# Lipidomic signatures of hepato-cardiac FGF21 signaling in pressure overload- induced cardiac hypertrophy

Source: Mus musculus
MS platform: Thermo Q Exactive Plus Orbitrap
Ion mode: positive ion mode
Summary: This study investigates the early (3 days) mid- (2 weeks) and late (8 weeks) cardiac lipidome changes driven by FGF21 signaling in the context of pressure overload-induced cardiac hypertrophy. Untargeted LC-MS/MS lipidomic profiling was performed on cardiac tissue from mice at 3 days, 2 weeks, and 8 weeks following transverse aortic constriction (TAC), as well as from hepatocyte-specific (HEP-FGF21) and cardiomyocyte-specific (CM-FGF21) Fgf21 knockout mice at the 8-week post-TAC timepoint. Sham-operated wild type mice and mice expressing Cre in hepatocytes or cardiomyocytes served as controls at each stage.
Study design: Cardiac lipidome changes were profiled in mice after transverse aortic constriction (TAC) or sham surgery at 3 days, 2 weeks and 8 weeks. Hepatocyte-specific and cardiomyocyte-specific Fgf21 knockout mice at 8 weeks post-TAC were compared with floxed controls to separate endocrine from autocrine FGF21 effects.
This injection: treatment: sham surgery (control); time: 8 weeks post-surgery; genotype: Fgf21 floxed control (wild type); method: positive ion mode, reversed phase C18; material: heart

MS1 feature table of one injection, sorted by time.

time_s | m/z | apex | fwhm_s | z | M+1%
13 | 285.334 | 3.5e5 | 15 | - | -
15 | 160.097 | 3.2e5 | 25 | - | -
24 | 168.122 | 3.0e5 | 13 | - | -
26 | 222.171 | 3.6e5 | 15 | - | -
26 | 236.195 | 3.3e5 | 15 | - | -
26 | 190.143 | 2.8e5 | 15 | - | -
28 | 272.176 | 3.1e5 | 32 | - | -
30 | 264.182 | 3.5e5 | 15 | - | -
38 | 170.066 | 9.8e5 | 11 | - | -
38 | 204.171 | 8.9e5 | 7 | - | -
38 | 151.036 | 5.4e5 | 9 | - | -
38 | 151.112 | 4.1e5 | 28 | - | -
40 | 184.082 | 1.1e6 | 11 | - | -
41 | 245.176 | 3.3e5 | 27 | - | -
43 | 224.187 | 3.8e5 | 28 | - | -
45 | 681.652 | 4.0e5 | 17 | - | -
45 | 304.238 | 3.9e5 | 19 | - | -
45 | 293.197 | 3.5e5 | 17 | - | -
47 | 230.186 | 4.5e5 | 99 | - | -
47 | 181.153 | 3.2e5 | 15 | - | -
49 | 197.184 | 3.5e5 | 15 | - | -
49 | 285.181 | 3.3e5 | 9 | - | -
49 | 189.103 | 3.2e5 | 19 | - | -
51 | 238.107 | 3.7e5 | 45 | - | -
51 | 263.195 | 3.7e5 | 15 | - | -
53 | 816.720 | 3.8e5 | 30 | - | -
53 | 307.202 | 3.3e5 | 27 | - | -
54 | 557.399 | 5.4e5 | 9 | - | -
54 | 170.129 | 4.0e5 | 45 | - | -
60 | 279.182 | 3.9e5 | 19 | - | -
60 | 209.201 | 3.7e5 | 12 | - | -
62 | 275.175 | 3.7e5 | 21 | - | -
62 | 283.238 | 3.4e5 | 11 | - | -
64 | 265.210 | 5.5e5 | 98 | - | -
64 | 197.176 | 3.4e5 | 19 | - | -
68 | 256.191 | 4.3e5 | 98 | - | -
68 | 265.166 | 3.5e5 | 11 | - | -
71 | 285.335 | 4.2e5 | 26 | - | -
77 | 170.137 | 3.8e5 | 125 | - | -
77 | 280.238 | 3.2e5 | 15 | - | -
